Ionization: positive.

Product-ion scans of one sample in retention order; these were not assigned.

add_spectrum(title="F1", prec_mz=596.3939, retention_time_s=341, msms=[(89.0625, 54), (133.0849, 67), (177.1123, 57), (215.1262, 54), (245.2253, 46), (307.2633, 91), (308.2691, 41), (337.2747, 100), (593.3208, 41), (594.3421, 44)])

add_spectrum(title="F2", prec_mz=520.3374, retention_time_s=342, msms=[(119.0888, 11), (125.0969, 8), (171.1010, 10), (184.0744, 100), (307.2630, 13), (308.2677, 9), (517.3171, 42), (517.8156, 29), (518.3307, 8), (520.3368, 52)])

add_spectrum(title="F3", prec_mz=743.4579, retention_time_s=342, msms=[(227.1287, 100), (227.1998, 80), (293.2130, 38), (397.2204, 52), (399.2391, 46), (415.2310, 81), (569.3314, 48), (741.4362, 85), (741.9254, 48), (743.4528, 79)])

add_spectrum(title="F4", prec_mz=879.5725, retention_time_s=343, msms=[(177.1095, 5), (227.1990, 4), (307.2608, 5), (434.9233, 4), (875.5403, 10), (875.6149, 4), (876.4854, 6), (876.5305, 8), (877.5370, 9), (879.5632, 100)])

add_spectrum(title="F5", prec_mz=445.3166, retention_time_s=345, msms=[(89.0593, 7), (99.0801, 7), (135.1203, 6), (147.0824, 6), (202.9631, 12), (220.9718, 14), (259.1711, 10), (333.0974, 11), (419.1734, 11), (445.3133, 100)])

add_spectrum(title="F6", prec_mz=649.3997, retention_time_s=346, msms=[(89.0606, 12), (133.0861, 12), (177.1142, 11), (307.2649, 35), (646.3995, 22), (646.8891, 10), (647.3445, 25), (647.3759, 24), (647.8837, 11), (649.3965, 100)])

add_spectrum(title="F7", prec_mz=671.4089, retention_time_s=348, msms=[(89.0589, 12), (133.0838, 9), (307.2634, 31), (308.2665, 7), (651.4095, 11), (668.3954, 22), (668.9111, 17), (669.4001, 33), (669.8912, 15), (671.4108, 100)])

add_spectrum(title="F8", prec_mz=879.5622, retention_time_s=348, msms=[(184.0740, 3), (293.2153, 3), (307.2543, 3), (308.2671, 3), (875.5349, 6), (876.0166, 3), (876.5478, 5), (877.0280, 3), (877.5461, 8), (879.5641, 100)])

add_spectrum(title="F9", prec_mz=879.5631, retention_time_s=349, msms=[(89.0557, 2), (184.0735, 2), (215.1283, 2), (245.1379, 2), (307.2628, 7), (753.4399, 2), (875.5334, 7), (876.5356, 5), (877.5393, 10), (879.5655, 100)])

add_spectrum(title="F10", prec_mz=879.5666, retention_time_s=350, msms=[(89.0560, 2), (133.0856, 3), (213.1091, 2), (215.1281, 3), (307.2603, 5), (875.4781, 3), (875.5359, 5), (876.5335, 5), (877.5387, 15), (879.5637, 100)])

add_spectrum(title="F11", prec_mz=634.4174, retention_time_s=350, msms=[(142.0875, 16), (154.0845, 41), (199.1317, 14), (307.2634, 12), (454.3508, 100), (455.3541, 23), (472.3608, 20), (631.4008, 45), (632.3667, 17), (632.4288, 14)])

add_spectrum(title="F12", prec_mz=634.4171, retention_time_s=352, msms=[(133.0831, 21), (142.0851, 29), (154.0876, 38), (323.2599, 20), (454.3550, 100), (455.3454, 18), (472.3682, 18), (631.3868, 28), (631.4493, 21), (632.3723, 36)])

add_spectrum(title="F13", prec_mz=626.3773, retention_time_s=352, msms=[(133.0857, 6), (307.2650, 7), (323.2585, 6), (541.0043, 7), (622.0359, 5), (623.0317, 100), (623.3726, 8), (624.0343, 26), (624.3700, 8), (626.3718, 18)])

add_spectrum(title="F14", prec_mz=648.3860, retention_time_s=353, msms=[(177.1151, 15), (307.2627, 13), (323.2578, 28), (645.3875, 42), (645.4112, 46), (645.4578, 16), (646.3688, 26), (646.4292, 23), (646.8782, 24), (648.3870, 100)])

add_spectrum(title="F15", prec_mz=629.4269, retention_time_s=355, msms=[(89.0583, 6), (215.1314, 3), (307.2610, 6), (323.2603, 14), (626.3768, 35), (626.8770, 32), (627.2938, 3), (627.3714, 16), (627.8789, 10), (629.4236, 100)])

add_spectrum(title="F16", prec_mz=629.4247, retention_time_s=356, msms=[(89.0611, 6), (189.1149, 4), (307.2593, 4), (323.2598, 13), (335.2206, 4), (626.3772, 57), (626.8751, 26), (627.3764, 25), (627.8809, 7), (629.4222, 100)])

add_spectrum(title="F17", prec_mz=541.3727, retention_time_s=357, msms=[(89.0598, 2), (162.1324, 2), (227.1314, 4), (307.2595, 3), (323.2588, 4), (538.3199, 14), (538.8243, 5), (539.3242, 16), (539.8095, 2), (541.3709, 100)])

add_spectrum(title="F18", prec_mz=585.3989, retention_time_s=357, msms=[(89.0610, 4), (133.0831, 4), (307.2630, 5), (323.2592, 5), (325.2713, 3), (582.3519, 29), (582.8481, 21), (583.3586, 20), (583.8441, 3), (585.3953, 100)])

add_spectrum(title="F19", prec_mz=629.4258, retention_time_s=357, msms=[(133.0858, 6), (215.1242, 4), (317.2108, 3), (323.2567, 9), (611.4156, 4), (626.3738, 49), (626.8748, 22), (627.3771, 27), (627.8829, 9), (629.4233, 100)])

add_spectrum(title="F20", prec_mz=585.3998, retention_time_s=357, msms=[(133.0806, 5), (177.1111, 4), (307.2608, 7), (323.2572, 6), (582.3483, 32), (582.8480, 13), (583.3478, 20), (583.3773, 14), (583.8503, 8), (585.3967, 100)])

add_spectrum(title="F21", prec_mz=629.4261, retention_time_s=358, msms=[(81.0685, 5), (215.1299, 5), (323.2570, 12), (324.2606, 7), (335.2194, 5), (626.3729, 63), (626.8745, 32), (627.3752, 30), (627.8716, 12), (629.4207, 100)])

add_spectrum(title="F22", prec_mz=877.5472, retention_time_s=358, msms=[(227.2011, 7), (265.1433, 5), (283.1527, 6), (301.1667, 6), (874.4975, 4), (874.5541, 9), (874.6155, 5), (875.5132, 6), (875.5601, 5), (877.5486, 100)])

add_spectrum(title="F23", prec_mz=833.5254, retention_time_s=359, msms=[(89.0586, 7), (133.0834, 8), (184.0720, 10), (215.1273, 8), (227.2014, 7), (829.4867, 12), (830.5654, 7), (831.4503, 9), (831.5005, 10), (833.5283, 100)])

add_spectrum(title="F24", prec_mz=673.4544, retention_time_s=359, msms=[(133.0880, 5), (215.1292, 8), (307.2642, 6), (485.3127, 4), (670.4020, 25), (670.9055, 13), (671.3568, 5), (671.4155, 15), (671.9142, 7), (673.4492, 100)])

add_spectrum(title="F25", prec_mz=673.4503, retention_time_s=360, msms=[(89.0607, 3), (133.0851, 6), (177.1166, 3), (307.2619, 6), (323.2600, 3), (670.4010, 12), (670.9006, 12), (671.4130, 16), (671.9000, 4), (673.4500, 100)])

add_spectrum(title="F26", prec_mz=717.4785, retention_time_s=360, msms=[(133.0876, 3), (177.1159, 3), (307.2643, 7), (308.2682, 5), (419.2245, 4), (714.4263, 11), (714.9326, 5), (715.4389, 14), (715.9237, 3), (717.4742, 100)])

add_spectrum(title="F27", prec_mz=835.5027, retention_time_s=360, msms=[(147.1230, 4), (293.2085, 6), (831.4966, 6), (832.4255, 4), (832.5016, 4), (832.5439, 3), (832.9883, 5), (833.5233, 83), (833.9788, 5), (835.5062, 100)])

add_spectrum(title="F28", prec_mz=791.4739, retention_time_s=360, msms=[(89.0601, 4), (215.1248, 7), (227.1303, 4), (787.4537, 6), (787.4973, 5), (787.9564, 5), (788.4534, 8), (788.9573, 5), (789.4960, 72), (791.4790, 100)])

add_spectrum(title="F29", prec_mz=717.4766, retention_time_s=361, msms=[(89.0638, 5), (133.0867, 4), (307.2627, 5), (308.2644, 4), (503.3094, 3), (714.4222, 8), (715.4274, 10), (715.5413, 3), (715.9469, 3), (717.4760, 100)])

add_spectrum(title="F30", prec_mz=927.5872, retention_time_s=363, msms=[(227.2036, 7), (453.3133, 4), (595.3362, 3), (923.5637, 23), (924.5079, 6), (924.5567, 11), (925.5030, 5), (925.5649, 9), (925.6034, 11), (927.5879, 100)])

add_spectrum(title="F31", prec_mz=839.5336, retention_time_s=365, msms=[(133.0843, 2), (227.2030, 3), (228.2034, 3), (639.3541, 2), (835.5150, 3), (835.5806, 3), (836.5176, 3), (837.5078, 3), (837.5507, 3), (839.5342, 100)])

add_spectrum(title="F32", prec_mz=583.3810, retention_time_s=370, msms=[(89.0588, 7), (177.1118, 7), (211.0962, 7), (307.2649, 10), (325.2757, 12), (393.2277, 15), (580.3416, 9), (580.8613, 8), (581.3303, 91), (583.3820, 100)])

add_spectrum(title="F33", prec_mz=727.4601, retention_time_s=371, msms=[(133.0910, 4), (215.1296, 10), (307.2610, 9), (321.2395, 4), (325.2720, 5), (641.3447, 4), (724.4401, 5), (725.4358, 14), (725.9440, 4), (727.4581, 100)])

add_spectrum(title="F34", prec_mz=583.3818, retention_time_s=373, msms=[(133.0838, 4), (307.2668, 6), (325.2668, 3), (563.3616, 4), (580.3418, 5), (580.8560, 5), (581.3393, 7), (581.4130, 3), (581.8428, 2), (583.3779, 100)])

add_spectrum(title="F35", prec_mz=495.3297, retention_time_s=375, msms=[(86.0946, 3), (104.1058, 6), (125.0019, 1), (133.0847, 2), (184.0744, 16), (265.1623, 2), (478.3267, 2), (492.2952, 2), (493.3246, 3), (495.3287, 100)])

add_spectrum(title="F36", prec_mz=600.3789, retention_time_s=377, msms=[(89.0588, 8), (133.0873, 10), (177.1131, 9), (188.1039, 5), (199.1302, 7), (215.1289, 5), (597.3700, 32), (597.9016, 9), (598.3793, 12), (600.3772, 100)])

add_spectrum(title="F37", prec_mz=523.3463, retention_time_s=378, msms=[(89.0587, 81), (133.0849, 100), (166.0870, 36), (177.1116, 60), (184.0737, 39), (221.1402, 23), (333.1906, 33), (377.2211, 23), (507.3628, 22), (521.3477, 40)])

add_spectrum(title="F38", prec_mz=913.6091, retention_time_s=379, msms=[(87.0439, 1), (89.0606, 1), (133.0875, 1), (177.1164, 1), (892.6252, 1), (909.4996, 1), (909.6519, 4), (910.6555, 2), (911.6187, 1), (913.6076, 100)])

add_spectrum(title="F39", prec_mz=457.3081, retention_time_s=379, msms=[(89.0588, 100), (133.0870, 78), (144.0769, 51), (166.0888, 37), (177.1114, 58), (188.1031, 52), (210.1172, 46), (221.1387, 18), (441.3273, 19), (455.3335, 27)])

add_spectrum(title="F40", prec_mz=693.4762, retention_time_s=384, msms=[(690.5321, 1), (693.4767, 100)])

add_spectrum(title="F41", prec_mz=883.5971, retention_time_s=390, msms=[(201.1094, 1), (537.3452, 1), (879.5453, 1), (879.6445, 4), (880.5436, 1), (880.6421, 2), (881.0130, 1), (881.5482, 2), (881.6425, 1), (883.5961, 100)])

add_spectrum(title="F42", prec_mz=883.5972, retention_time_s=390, msms=[(89.0595, 1), (133.0833, 1), (177.1144, 2), (325.2736, 1), (879.5831, 1), (879.6427, 5), (880.6445, 3), (881.5743, 1), (881.6557, 1), (883.5958, 100)])

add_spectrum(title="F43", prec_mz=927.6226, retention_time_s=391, msms=[(89.0590, 2), (215.1315, 1), (923.5736, 1), (923.6705, 5), (924.5737, 1), (924.6817, 2), (925.0278, 1), (925.5350, 1), (925.6191, 1), (927.6215, 100)])

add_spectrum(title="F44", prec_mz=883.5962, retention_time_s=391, msms=[(89.0571, 1), (133.0856, 1), (171.1052, 1), (879.5750, 1), (879.6355, 4), (880.6409, 2), (881.5179, 1), (881.5688, 1), (881.6530, 1), (883.5963, 100)])

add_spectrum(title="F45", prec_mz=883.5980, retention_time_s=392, msms=[(89.0591, 1), (170.1976, 1), (879.5580, 1), (879.6412, 3), (880.5494, 1), (880.6458, 2), (881.5698, 1), (883.5970, 100)])

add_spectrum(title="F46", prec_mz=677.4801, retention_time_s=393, msms=[(89.0608, 1), (133.0878, 2), (177.1178, 2), (307.2631, 1), (673.4482, 5), (673.9231, 8), (674.3880, 2), (674.4518, 16), (675.4625, 10), (677.4799, 100)])

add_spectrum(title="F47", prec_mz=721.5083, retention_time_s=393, msms=[(89.0588, 2), (133.0870, 2), (184.0720, 1), (307.2563, 1), (717.4765, 5), (717.9548, 1), (718.4772, 9), (718.5526, 1), (719.4819, 5), (721.5067, 100)])

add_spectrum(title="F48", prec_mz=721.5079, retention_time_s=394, msms=[(89.0583, 1), (153.0901, 1), (177.1127, 1), (184.0748, 1), (717.4732, 2), (718.4176, 1), (718.4767, 6), (719.4303, 2), (719.4871, 4), (721.5076, 100)])

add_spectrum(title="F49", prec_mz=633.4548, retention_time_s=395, msms=[(89.0632, 2), (133.0834, 2), (177.1129, 3), (257.2493, 2), (315.2858, 1), (629.4265, 1), (629.8982, 2), (630.4265, 14), (631.4320, 7), (633.4545, 100)])

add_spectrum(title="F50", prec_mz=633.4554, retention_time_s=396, msms=[(89.0598, 3), (133.0853, 3), (177.1133, 2), (257.2480, 1), (629.4103, 1), (629.8973, 2), (630.4319, 9), (630.5016, 1), (631.4315, 7), (633.4539, 100)])

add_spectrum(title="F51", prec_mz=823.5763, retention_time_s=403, msms=[(89.0596, 1), (184.0705, 1), (819.5155, 3), (819.6227, 3), (820.0247, 3), (820.5242, 2), (820.6249, 1), (821.4895, 1), (821.5479, 2), (823.5756, 100)])

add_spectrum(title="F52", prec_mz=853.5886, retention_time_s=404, msms=[(89.0607, 1), (133.0849, 2), (227.1290, 1), (245.1391, 1), (511.3928, 1), (849.6201, 2), (850.5251, 1), (850.6418, 2), (851.5123, 1), (853.5864, 100)])

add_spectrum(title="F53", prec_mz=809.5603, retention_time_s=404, msms=[(89.0597, 1), (133.0844, 1), (215.1250, 1), (805.5294, 1), (805.6125, 2), (806.5272, 1), (806.5958, 1), (807.4771, 1), (807.5366, 1), (809.5604, 100)])

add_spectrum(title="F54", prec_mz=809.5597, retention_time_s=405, msms=[(184.0748, 1), (215.1260, 1), (805.5079, 1), (805.5963, 2), (806.5990, 1), (807.5435, 1), (809.5604, 100)])

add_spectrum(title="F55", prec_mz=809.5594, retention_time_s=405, msms=[(133.0858, 1), (805.6044, 2), (806.5684, 1), (806.6159, 1), (807.5348, 1), (807.6133, 1), (809.5602, 100)])

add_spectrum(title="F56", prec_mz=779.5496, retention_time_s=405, msms=[(184.0749, 1), (775.4977, 3), (775.5972, 2), (775.9973, 4), (776.4996, 3), (776.5987, 1), (777.0067, 1), (777.5322, 2), (777.6006, 1), (779.5500, 100)])

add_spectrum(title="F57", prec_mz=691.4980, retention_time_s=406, msms=[(89.0586, 3), (133.0855, 3), (177.1125, 1), (687.4420, 2), (687.9419, 11), (688.4401, 6), (688.5506, 1), (688.9423, 3), (689.4778, 3), (691.4961, 100)])

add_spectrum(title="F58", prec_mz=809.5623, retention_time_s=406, msms=[(133.0850, 1), (184.0741, 1), (215.1271, 1), (805.5148, 1), (805.6065, 3), (806.5117, 1), (806.6038, 1), (807.5249, 1), (807.5643, 1), (809.5601, 100)])

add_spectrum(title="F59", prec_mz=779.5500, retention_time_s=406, msms=[(133.0863, 1), (270.3147, 1), (775.4968, 2), (775.5876, 1), (775.9903, 2), (776.4985, 2), (776.6074, 1), (777.4698, 1), (777.5335, 2), (779.5494, 100)])

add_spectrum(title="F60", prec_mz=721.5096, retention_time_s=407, msms=[(89.0599, 1), (133.0865, 1), (177.1136, 1), (184.0710, 1), (717.5565, 1), (718.4178, 1), (718.5569, 1), (719.4475, 1), (721.5069, 100)])

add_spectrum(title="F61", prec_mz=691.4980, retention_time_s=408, msms=[(89.0582, 2), (133.0848, 3), (177.1148, 1), (687.4384, 2), (687.9415, 10), (688.4434, 8), (688.5530, 1), (688.9482, 3), (689.4659, 2), (691.4966, 100)])

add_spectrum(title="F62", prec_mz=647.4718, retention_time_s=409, msms=[(85.0999, 1), (89.0589, 2), (133.0859, 3), (177.1133, 2), (283.2660, 2), (643.9158, 16), (644.4180, 8), (644.9163, 2), (645.4527, 2), (647.4702, 100)])

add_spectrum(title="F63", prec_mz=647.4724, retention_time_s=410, msms=[(89.0593, 2), (133.0846, 3), (177.1113, 2), (283.2664, 1), (643.9152, 14), (644.4156, 6), (644.9194, 3), (645.4247, 2), (645.4430, 2), (647.4702, 100)])

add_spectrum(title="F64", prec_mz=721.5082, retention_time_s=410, msms=[(89.0593, 1), (215.1306, 1), (283.2633, 1), (717.5547, 1), (717.9607, 1), (718.4351, 1), (718.5641, 1), (719.4478, 1), (719.4984, 1), (721.5074, 100)])

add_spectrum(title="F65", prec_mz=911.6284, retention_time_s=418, msms=[(89.0582, 1), (907.5938, 3), (907.6750, 2), (908.5998, 4), (908.6741, 2), (909.6010, 1), (909.7065, 1), (911.6278, 100)])

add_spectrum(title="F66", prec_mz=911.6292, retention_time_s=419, msms=[(907.5954, 5), (907.6766, 4), (908.6000, 3), (908.6747, 2), (909.5966, 1), (911.6279, 100)])

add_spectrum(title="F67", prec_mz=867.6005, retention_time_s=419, msms=[(863.5673, 3), (863.6462, 1), (864.5765, 3), (864.6555, 1), (865.5881, 1), (867.6014, 100)])

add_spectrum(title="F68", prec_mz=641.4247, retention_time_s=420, msms=[(89.0605, 16), (127.1461, 5), (133.0862, 35), (177.1121, 17), (221.1400, 12), (309.2795, 100), (310.2810, 24), (638.3880, 12), (638.9077, 6), (639.3883, 6)])

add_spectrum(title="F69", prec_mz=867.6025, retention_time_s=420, msms=[(863.5760, 3), (863.6494, 3), (864.5664, 3), (864.6556, 2), (865.5779, 2), (867.6017, 100)])

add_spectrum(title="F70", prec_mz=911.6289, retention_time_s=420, msms=[(89.0608, 1), (177.1124, 1), (907.5966, 5), (907.6739, 2), (908.5995, 4), (908.6664, 2), (909.6058, 2), (911.6279, 100)])

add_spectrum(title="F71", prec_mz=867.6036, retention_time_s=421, msms=[(133.0871, 1), (863.5750, 3), (863.6510, 4), (864.5748, 2), (864.6543, 2), (865.5704, 1), (867.6020, 100)])

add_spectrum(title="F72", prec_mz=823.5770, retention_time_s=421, msms=[(89.0606, 1), (133.0854, 1), (819.5452, 3), (819.6373, 2), (820.5475, 2), (820.6229, 1), (821.5621, 1), (823.5757, 100)])

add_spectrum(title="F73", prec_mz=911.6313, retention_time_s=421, msms=[(177.1117, 1), (907.5993, 7), (907.6754, 3), (908.5980, 5), (908.6772, 2), (909.6065, 1), (911.6277, 100)])

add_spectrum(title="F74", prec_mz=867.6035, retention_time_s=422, msms=[(863.5682, 3), (863.6435, 3), (864.5778, 3), (864.6528, 1), (865.5829, 2), (867.6015, 100)])

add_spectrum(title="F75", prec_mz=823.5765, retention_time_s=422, msms=[(89.0582, 1), (819.5408, 2), (819.6272, 2), (820.5485, 2), (820.6298, 1), (821.5558, 1), (823.5756, 100)])

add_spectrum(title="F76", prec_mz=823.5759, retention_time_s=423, msms=[(89.0600, 1), (184.0725, 1), (819.5429, 3), (819.6240, 2), (820.5497, 2), (820.6358, 1), (821.5542, 1), (823.5756, 100)])

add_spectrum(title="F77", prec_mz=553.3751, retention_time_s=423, msms=[(85.1004, 8), (89.0605, 27), (133.0855, 36), (177.1121, 16), (221.1408, 7), (265.2553, 5), (309.2782, 100), (310.2832, 32), (550.3368, 9), (550.8351, 7)])

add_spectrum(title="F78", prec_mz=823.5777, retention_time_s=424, msms=[(819.5457, 3), (819.6237, 2), (820.5500, 2), (820.6219, 1), (821.5626, 2), (823.5757, 100)])

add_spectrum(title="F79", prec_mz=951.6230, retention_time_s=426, msms=[(133.0851, 3), (177.1140, 1), (309.2797, 2), (310.2796, 1), (669.3693, 1), (889.6430, 2), (947.6800, 3), (948.6074, 1), (948.6909, 1), (951.6228, 100)])

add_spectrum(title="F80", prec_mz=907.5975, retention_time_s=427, msms=[(89.0593, 2), (133.0867, 2), (177.1142, 2), (309.2804, 2), (845.6243, 2), (846.6094, 1), (903.5989, 1), (903.6440, 1), (904.6542, 2), (907.5953, 100)])

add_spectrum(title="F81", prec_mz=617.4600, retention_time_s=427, msms=[(89.0588, 3), (245.9368, 3), (309.2827, 7), (393.9670, 4), (455.9887, 3), (540.0045, 8), (558.0175, 3), (613.8903, 3), (614.4015, 3), (617.4592, 100)])

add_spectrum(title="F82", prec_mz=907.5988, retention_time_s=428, msms=[(89.0607, 1), (133.0847, 2), (177.1116, 1), (271.2668, 1), (309.2812, 1), (845.6089, 1), (903.6555, 2), (904.6566, 1), (905.5874, 1), (907.5964, 100)])

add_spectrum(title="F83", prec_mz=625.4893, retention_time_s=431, msms=[(89.0596, 7), (133.0856, 6), (245.9374, 4), (271.2634, 4), (331.9554, 3), (477.9878, 4), (540.0056, 9), (558.0126, 3), (622.0287, 100), (623.0315, 27)])

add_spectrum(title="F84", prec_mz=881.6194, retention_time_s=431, msms=[(133.0854, 1), (309.2793, 6), (819.5304, 1), (820.5493, 1), (877.5562, 3), (877.6618, 2), (878.5524, 3), (878.6790, 1), (879.5549, 2), (881.6173, 100)])

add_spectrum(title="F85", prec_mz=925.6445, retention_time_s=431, msms=[(89.0591, 2), (133.0876, 1), (309.2796, 6), (921.5800, 5), (921.7020, 4), (922.0209, 1), (922.5923, 2), (922.6953, 2), (923.5823, 2), (925.6437, 100)])

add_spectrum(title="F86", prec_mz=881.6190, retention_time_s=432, msms=[(133.0856, 1), (309.2800, 5), (877.5487, 3), (877.6653, 2), (878.5530, 2), (878.6823, 1), (879.5082, 1), (879.5747, 1), (879.6745, 1), (881.6183, 100)])

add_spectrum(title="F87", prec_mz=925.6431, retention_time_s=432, msms=[(89.0592, 1), (309.2800, 4), (310.2852, 1), (921.5801, 3), (921.6991, 3), (922.0050, 1), (922.5711, 2), (922.6980, 1), (923.5896, 1), (925.6437, 100)])

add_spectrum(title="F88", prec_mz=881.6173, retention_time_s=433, msms=[(89.0607, 1), (133.0871, 1), (309.2798, 3), (877.5583, 2), (877.6656, 3), (878.5549, 2), (878.6616, 2), (879.5132, 1), (879.5914, 2), (881.6179, 100)])

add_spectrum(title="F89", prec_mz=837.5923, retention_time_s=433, msms=[(133.0880, 1), (309.2796, 5), (833.5212, 3), (833.6003, 1), (833.6432, 1), (834.5198, 2), (834.6453, 1), (835.5223, 2), (835.5645, 2), (837.5908, 100)])

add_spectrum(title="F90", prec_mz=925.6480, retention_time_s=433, msms=[(133.0864, 1), (309.2786, 2), (921.5686, 3), (921.6891, 2), (921.9955, 1), (922.5687, 1), (922.6931, 1), (923.5775, 1), (923.6198, 2), (925.6442, 100)])

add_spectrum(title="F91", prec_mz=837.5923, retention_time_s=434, msms=[(133.0849, 1), (283.2648, 1), (309.2794, 3), (651.5364, 1), (833.5259, 2), (833.6422, 2), (834.5168, 2), (834.6379, 1), (835.5654, 2), (837.5914, 100)])

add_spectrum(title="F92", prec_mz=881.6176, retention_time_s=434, msms=[(89.0604, 1), (309.2792, 1), (877.5537, 1), (877.6640, 2), (878.5548, 2), (878.6705, 1), (879.5236, 1), (879.5930, 1), (879.6649, 1), (881.6174, 100)])

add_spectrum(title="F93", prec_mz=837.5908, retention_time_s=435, msms=[(215.1281, 1), (309.2776, 2), (651.5350, 1), (833.5316, 2), (833.6326, 1), (834.5234, 2), (834.6467, 1), (835.5210, 1), (835.5676, 1), (837.5911, 100)])

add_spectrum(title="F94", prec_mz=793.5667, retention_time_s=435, msms=[(133.0851, 1), (309.2758, 3), (789.4929, 1), (789.6102, 1), (790.0089, 1), (790.4998, 1), (790.6154, 1), (791.4662, 1), (791.5360, 1), (793.5647, 100)])

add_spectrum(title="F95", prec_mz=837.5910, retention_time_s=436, msms=[(89.0609, 1), (215.1271, 1), (309.2784, 2), (651.5303, 1), (833.5245, 1), (833.6369, 2), (834.5455, 1), (834.6425, 1), (835.5690, 1), (837.5900, 100)])

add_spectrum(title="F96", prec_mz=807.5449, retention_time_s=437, msms=[(89.0591, 1), (184.0739, 5), (283.2652, 3), (284.2700, 2), (803.5944, 2), (804.5116, 5), (805.0127, 4), (805.5132, 2), (805.6053, 1), (807.5457, 100)])

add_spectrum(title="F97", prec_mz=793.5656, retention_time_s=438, msms=[(89.0591, 1), (133.0857, 1), (283.2646, 1), (309.2776, 2), (789.5024, 1), (789.6142, 2), (789.9997, 1), (790.6225, 1), (791.5359, 1), (793.5651, 100)])

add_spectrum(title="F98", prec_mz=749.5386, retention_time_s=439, msms=[(89.0585, 1), (133.0842, 1), (215.1295, 1), (283.2629, 2), (309.2816, 2), (311.2952, 1), (745.9896, 1), (746.4106, 1), (747.5037, 1), (749.5384, 100)])

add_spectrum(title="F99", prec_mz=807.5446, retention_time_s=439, msms=[(184.0743, 5), (283.2637, 2), (284.2697, 2), (551.3066, 1), (803.5825, 1), (804.5115, 5), (804.5942, 2), (805.0147, 6), (805.5174, 2), (807.5459, 100)])

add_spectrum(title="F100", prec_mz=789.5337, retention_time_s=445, msms=[(133.0870, 1), (215.1246, 1), (285.2826, 1), (309.2792, 3), (310.2814, 2), (507.2780, 2), (785.5767, 2), (786.5744, 1), (787.5914, 1), (789.5334, 100)])
